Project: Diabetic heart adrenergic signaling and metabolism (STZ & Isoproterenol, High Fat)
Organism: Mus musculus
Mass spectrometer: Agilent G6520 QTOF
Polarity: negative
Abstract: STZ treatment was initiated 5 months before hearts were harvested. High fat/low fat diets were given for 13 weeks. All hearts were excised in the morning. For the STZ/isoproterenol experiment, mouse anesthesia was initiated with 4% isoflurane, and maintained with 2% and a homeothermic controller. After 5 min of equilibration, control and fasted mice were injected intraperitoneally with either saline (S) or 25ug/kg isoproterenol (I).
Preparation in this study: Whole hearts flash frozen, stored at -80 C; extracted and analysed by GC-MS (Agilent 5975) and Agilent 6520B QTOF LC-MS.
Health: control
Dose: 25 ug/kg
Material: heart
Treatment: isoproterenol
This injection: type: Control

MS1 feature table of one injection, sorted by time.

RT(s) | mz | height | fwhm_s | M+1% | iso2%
1766 | 256.224 | 1.3e3 | 134 | - | -
1767 | 673.460 | 8.2e2 | 16 | - | -
1768 | 422.213 | 9.6e2 | 8 | - | -
1769 | 820.438 | 1.7e3 | 66 | - | -
1769 | 289.046 | 1.1e3 | 47 | - | -
1771 | 644.481 | 1.0e3 | 66 | - | -
1771 | 120.030 | 8.2e2 | 28 | - | -
1772 | 769.472 | 8.4e2 | 31 | - | -
1773 | 872.510 | 1.0e3 | 8 | - | -
1773 | 822.437 | 9.0e2 | 49 | 52 | -
1773 | 636.187 | 8.6e2 | 33 | - | -
1774 | 777.515 | 9.3e2 | 7 | - | -
1776 | 865.548 | 3.3e3 | 170 | - | -
1776 | 262.993 | 8.3e2 | 28 | - | -
1778 | 802.510 | 9.5e2 | 89 | - | -
1779 | 329.273 | 2.8e3 | 73 | 26 | -
1779 | 247.033 | 8.6e2 | 19 | - | -
1779 | 847.476 | 9.0e2 | 33 | - | -
1780 | 389.292 | 1.4e3 | 73 | - | -
1781 | 890.537 | 7.9e2 | 9 | - | -
1782 | 116.955 | 8.7e2 | 38 | - | -
1784 | 465.107 | 1.6e3 | 51 | - | -
1785 | 791.521 | 2.2e3 | 18 | - | -
1785 | 846.473 | 1.7e3 | 12 | - | -
1785 | 637.187 | 8.0e2 | 20 | - | -
1786 | 832.257 | 2.0e3 | 51 | 54 | 23
1788 | 430.956 | 9.9e2 | 109 | - | -
1789 | 831.255 | 3.8e3 | 53 | - | -
1789 | 830.258 | 3.7e3 | 54 | - | -
1789 | 670.507 | 8.2e2 | 17 | - | -
1791 | 791.517 | 2.0e3 | 4 | - | -
1792 | 825.572 | 9.7e2 | 62 | - | -
1794 | 820.529 | 3.1e3 | 20 | - | -
1794 | 965.967 | 1.1e3 | 71 | - | -
1795 | 872.525 | 1.5e3 | 28 | - | -
1797 | 801.449 | 8.0e2 | 15 | - | -
1798 | 802.516 | 1.1e3 | 17 | 51 | -
1798 | 336.883 | 9.6e2 | 63 | - | -
1802 | 847.500 | 8.2e2 | 13 | - | -
1803 | 637.185 | 8.6e2 | 42 | - | -
1804 | 832.552 | 3.9e3 | 146 | - | -
1805 | 285.086 | 1.1e3 | 43 | - | -
1806 | 848.508 | 2.2e3 | 27 | - | -
1807 | 833.555 | 2.4e3 | 128 | - | -
1807 | 777.441 | 8.8e2 | 9 | - | -
1808 | 519.092 | 9.0e2 | 109 | - | -
1808 | 479.158 | 9.0e2 | 41 | - | -
1808 | 777.479 | 8.0e2 | 7 | - | -
1809 | 846.494 | 1.5e3 | 16 | - | -
1809 | 670.502 | 9.9e2 | 15 | - | -
1809 | 838.511 | 9.3e2 | 29 | - | -
1810 | 700.482 | 8.9e2 | 12 | - | -
1810 | 284.254 | 8.2e2 | 55 | - | -
1811 | 791.523 | 2.0e3 | 48 | - | -
1811 | 422.215 | 9.9e2 | 6 | - | -
1812 | 866.549 | 1.4e3 | 112 | - | -
1813 | 289.046 | 9.7e2 | 35 | - | -
1813 | 786.491 | 8.4e2 | 23 | - | -
1814 | 872.535 | 1.5e3 | 13 | - | -
1815 | 814.509 | 1.0e3 | 38 | - | -
1815 | 330.964 | 8.0e2 | 31 | - | -
1816 | 802.507 | 1.1e3 | 16 | - | -
1817 | 802.518 | 1.4e3 | 23 | - | -
1817 | 465.110 | 1.3e3 | 33 | - | -
1818 | 928.528 | 8.2e2 | 69 | - | -
1819 | 769.478 | 1.2e3 | 44 | - | -
1819 | 732.509 | 9.7e2 | 9 | - | -
1819 | 309.208 | 9.5e2 | 80 | - | -
1819 | 817.570 | 9.2e2 | 12 | - | -
1819 | 828.517 | 8.1e2 | 65 | - | -
1820 | 233.031 | 1.0e3 | 19 | - | -
1821 | 995.979 | 1.5e3 | 193 | - | -
1821 | 780.469 | 1.3e3 | 111 | 49 | -
1821 | 247.033 | 1.0e3 | 15 | - | -
1821 | 958.211 | 8.8e2 | 10 | - | -
1822 | 732.521 | 9.7e2 | 18 | - | -
1822 | 1121.986 | 8.7e2 | 136 | - | -
1823 | 822.535 | 1.1e3 | 10 | - | -
1823 | 275.094 | 9.1e2 | 71 | - | -
1825 | 890.537 | 1.6e3 | 75 | - | -
1825 | 889.220 | 8.4e2 | 46 | - | -
1826 | 285.088 | 9.8e2 | 8 | - | -
1827 | 779.462 | 2.5e3 | 152 | - | -
1827 | 146.020 | 1.1e3 | 76 | - | -
1829 | 331.251 | 1.5e3 | 8 | - | -
1830 | 787.489 | 1.0e3 | 7 | - | -
1831 | 750.511 | 1.3e3 | 84 | - | -
1831 | 847.522 | 8.2e2 | 22 | - | -
1832 | 208.061 | 8.6e2 | 112 | - | -
1832 | 808.541 | 8.2e2 | 16 | - | -
1832 | 282.240 | 8.0e2 | 64 | - | -
1833 | 817.559 | 9.2e2 | 32 | - | -
1833 | 797.515 | 8.4e2 | 29 | 46 | -
1835 | 802.522 | 8.7e2 | 5 | - | -
1838 | 802.520 | 9.3e2 | 30 | - | -
1838 | 262.994 | 9.0e2 | 32 | - | -
1838 | 120.031 | 8.6e2 | 10 | - | -
1840 | 248.961 | 1.3e3 | 118 | - | -
1840 | 227.190 | 1.0e3 | 180 | - | -
1842 | 233.032 | 9.7e2 | 19 | - | -
